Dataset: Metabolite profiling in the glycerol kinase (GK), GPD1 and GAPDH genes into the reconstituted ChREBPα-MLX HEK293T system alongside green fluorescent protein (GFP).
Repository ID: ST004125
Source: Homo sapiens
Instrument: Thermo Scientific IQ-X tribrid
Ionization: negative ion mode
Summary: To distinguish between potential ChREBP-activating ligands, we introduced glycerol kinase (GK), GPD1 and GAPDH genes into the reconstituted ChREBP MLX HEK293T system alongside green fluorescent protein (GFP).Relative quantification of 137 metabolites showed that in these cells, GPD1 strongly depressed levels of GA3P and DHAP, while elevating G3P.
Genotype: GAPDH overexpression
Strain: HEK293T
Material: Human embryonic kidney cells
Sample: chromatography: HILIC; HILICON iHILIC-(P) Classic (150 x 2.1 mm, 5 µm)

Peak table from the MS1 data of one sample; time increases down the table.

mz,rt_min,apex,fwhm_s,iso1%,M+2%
76.970,5.02,1.5e5,23,-,-
101.024,5.02,1.3e5,6,5,-
146.052,5.02,4.8e4,28,-,-
225.024,5.02,3.1e4,8,-,-
146.054,5.02,2.2e4,29,-,-
344.067,5.02,1.4e4,9,-,-
148.040,5.02,1.3e4,59,-,-
276.089,5.02,1.2e4,9,-,-
298.079,5.05,3.9e4,14,11,-
152.023,5.05,2.9e4,9,-,-
108.020,5.05,2.0e4,11,-,-
267.073,5.07,4.8e4,9,13,-
151.031,5.07,1.9e4,12,-,-
151.029,5.07,1.9e4,12,-,-
269.054,5.07,1.8e4,11,-,-
178.072,5.10,3.5e4,9,-,-
152.048,5.12,2.5e4,8,-,-
202.108,5.17,1.1e4,11,-,-
134.074,5.20,2.9e4,8,-,-
197.808,5.22,3.6e4,20,-,-
228.010,5.22,3.4e4,14,-,-
195.811,5.22,2.6e4,18,-,-
199.805,5.22,1.7e4,20,-,-
230.007,5.22,1.4e4,12,-,-
130.091,5.25,1.9e5,11,4,18
139.051,5.25,1.6e5,11,7,-
184.098,5.25,1.3e5,8,10,-
256.094,5.25,4.2e4,15,10,-
159.077,5.25,3.6e4,9,-,-
195.044,5.25,1.5e4,11,-,-
192.042,5.25,1.5e4,11,-,-
685.200,5.25,1.5e4,9,-,-
158.082,5.28,9.0e4,11,-,-
169.834,5.28,5.2e4,9,-,-
266.089,5.28,3.8e4,8,-,-
167.836,5.28,3.7e4,12,-,-
171.831,5.28,2.6e4,11,-,-
275.104,5.28,1.3e4,9,-,-
302.066,5.30,2.9e4,9,-,-
199.038,5.30,1.5e4,12,-,-
321.109,5.33,4.6e4,9,-,-
215.103,5.35,5.0e4,15,-,-
194.906,5.35,1.9e4,24,-,-
215.033,5.38,1.1e5,21,7,30
185.093,5.38,6.0e4,14,8,-
287.125,5.38,3.5e4,8,-,-
322.114,5.38,3.0e4,12,-,-
170.997,5.38,2.7e4,27,-,-
163.018,5.38,2.7e4,23,-,-
738.341,5.38,1.9e4,11,43,-
286.069,5.38,1.5e4,11,-,-
416.149,5.38,1.3e4,12,-,-
208.939,5.38,1.2e4,14,-,-
218.103,5.40,1.5e5,20,10,-
169.062,5.40,8.7e4,9,6,-
145.062,5.40,7.6e4,11,-,-
127.051,5.40,6.7e4,11,-,-
190.072,5.40,4.6e4,20,-,-
100.040,5.40,4.2e4,12,-,-
120.012,5.40,3.9e4,23,-,-
125.072,5.40,3.7e4,9,-,-
170.046,5.40,2.0e4,9,-,-
143.082,5.40,1.7e4,11,-,-
221.033,5.40,1.6e4,9,-,-
392.113,5.40,1.4e4,8,-,-
292.104,5.40,1.4e4,23,-,-
237.055,5.40,1.3e4,9,-,-
322.077,5.40,1.3e4,15,-,-
188.069,5.40,1.2e4,9,-,-
189.088,5.43,5.3e4,12,-,-
184.020,5.43,3.4e4,14,-,-
201.053,5.43,2.3e4,9,-,-
215.056,5.43,1.8e4,64,-,-
206.067,5.43,1.8e4,15,-,-
186.017,5.43,1.3e4,15,-,-
237.124,5.45,8.4e4,26,14,-
160.007,5.45,3.6e4,32,-,-
170.833,5.45,3.2e4,15,-,-
241.119,5.45,2.7e4,17,-,-
87.045,5.45,2.4e4,12,-,-
258.075,5.45,2.2e4,8,-,-
168.836,5.45,2.1e4,14,-,-
327.181,5.45,1.7e4,23,-,-
178.018,5.45,1.6e4,29,-,-
313.151,5.45,1.3e4,14,-,-
229.048,5.48,1.3e5,17,8,37
246.109,5.48,1.0e5,9,10,-
260.096,5.48,3.3e4,9,19,-
376.118,5.48,1.8e4,8,-,-
245.103,5.48,1.7e4,11,-,-
297.045,5.48,1.1e4,15,-,-
330.167,5.50,5.9e4,9,16,-
219.098,5.50,5.1e4,14,-,-
304.115,5.50,3.5e4,12,21,-
158.028,5.50,2.3e4,20,17,-
309.112,5.50,2.2e4,9,-,-
402.134,5.50,1.8e4,12,-,-
309.171,5.50,1.4e4,23,-,-
155.057,5.50,1.2e4,9,-,-
190.018,5.50,1.1e4,29,-,-
268.082,5.50,1.1e4,14,-,-
310.096,5.53,1.8e5,9,11,-
239.044,5.53,1.7e5,11,8,34
190.054,5.53,6.7e4,9,10,-
291.102,5.53,3.0e4,14,-,-
204.064,5.53,2.1e4,11,-,-
246.044,5.53,1.8e4,21,-,-
392.167,5.53,1.6e4,21,-,-
331.919,5.53,1.4e4,20,-,-
329.922,5.53,1.3e4,18,-,-
203.059,5.53,1.3e4,9,-,-
418.183,5.56,1.5e5,15,17,3
411.127,5.56,1.0e5,8,17,-
265.094,5.56,9.4e4,8,13,-
184.098,5.56,8.1e4,8,9,-
246.057,5.56,7.2e4,51,-,-
259.130,5.56,6.3e4,20,12,-
180.033,5.56,5.7e4,20,10,-
129.067,5.56,4.4e4,11,-,-
454.159,5.56,3.8e4,15,-,-
314.905,5.56,3.2e4,18,-,-
116.017,5.56,3.0e4,38,-,-
332.916,5.56,2.7e4,20,-,-
367.118,5.56,2.6e4,14,-,-
293.115,5.56,2.4e4,11,-,-
236.060,5.56,1.8e4,21,-,-
249.055,5.56,1.5e4,27,-,-
196.065,5.56,1.5e4,40,-,-
293.176,5.56,1.4e4,23,-,-
343.114,5.56,1.4e4,8,-,-
456.157,5.56,1.1e4,15,-,-
278.055,5.58,1.3e5,9,9,34
153.030,5.58,8.5e4,8,-,-
212.069,5.58,4.6e4,46,-,-
277.015,5.58,4.2e4,11,-,-
87.056,5.58,3.8e4,9,-,-
258.921,5.58,3.0e4,18,-,-
201.088,5.58,2.7e4,26,-,-
154.975,5.58,2.6e4,38,-,-
199.072,5.58,2.1e4,11,-,-
242.078,5.58,1.9e4,9,-,-
311.912,5.58,1.8e4,18,-,-
94.982,5.58,1.8e4,21,-,-
329.081,5.58,1.2e4,12,-,-
248.071,5.58,1.2e4,12,-,-
94.983,5.58,1.2e4,21,-,-
116.050,5.58,1.2e4,11,-,-
287.125,5.61,6.2e4,8,16,-
330.919,5.61,5.5e4,18,-,-
185.022,5.61,4.1e4,14,-,-
176.056,5.61,3.3e4,14,-,-
671.325,5.61,3.2e4,9,29,-
162.839,5.61,2.3e4,32,-,-
160.842,5.61,2.3e4,20,-,-
234.931,5.61,1.9e4,17,-,-
261.041,5.61,1.9e4,11,-,-
279.012,5.61,1.5e4,11,-,-
301.140,5.61,1.4e4,12,-,-
208.939,5.61,1.4e4,17,-,-
275.104,5.61,1.4e4,9,-,-
342.167,5.61,1.3e4,18,-,-
135.030,5.63,1.8e5,29,4,15
78.959,5.63,9.0e4,22,-,-
312.908,5.63,8.0e4,17,24,-
198.954,5.63,5.7e4,17,-,-
239.059,5.63,4.8e4,11,16,35
283.104,5.63,4.5e4,8,-,-
114.020,5.63,3.6e4,25,-,-
336.898,5.63,3.5e4,15,20,-
274.104,5.63,3.4e4,11,-,-
447.209,5.63,3.4e4,12,28,-
252.941,5.63,2.8e4,17,-,-
174.947,5.63,2.7e4,31,-,-
180.052,5.63,2.6e4,8,-,-
276.931,5.63,2.0e4,18,-,-
73.029,5.63,1.4e4,23,-,-
343.162,5.63,1.3e4,11,-,-
254.938,5.63,1.3e4,18,-,-
264.059,5.63,1.1e4,62,-,-
278.124,5.66,1.6e5,9,13,-
116.072,5.66,1.5e5,11,5,-
244.094,5.66,6.9e4,8,-,-
172.958,5.66,6.5e4,43,-,-
158.082,5.66,6.3e4,11,-,-
188.093,5.66,6.1e4,12,11,-
169.098,5.66,6.0e4,48,8,7
306.076,5.66,2.4e4,52,-,-
212.928,5.66,2.1e4,49,-,-
314.101,5.66,2.0e4,9,-,-
99.045,5.66,1.7e4,17,-,-
231.124,5.66,1.5e4,12,-,-
197.958,5.66,1.5e4,17,-,-
154.947,5.66,1.4e4,39,-,-
225.099,5.66,1.3e4,6,-,-
186.113,5.68,1.9e5,14,10,-
269.054,5.68,1.5e5,8,9,33
230.103,5.68,1.4e5,14,12,-
141.067,5.68,3.6e4,14,-,-
221.093,5.68,3.0e4,8,-,-
143.046,5.68,2.6e4,9,-,-
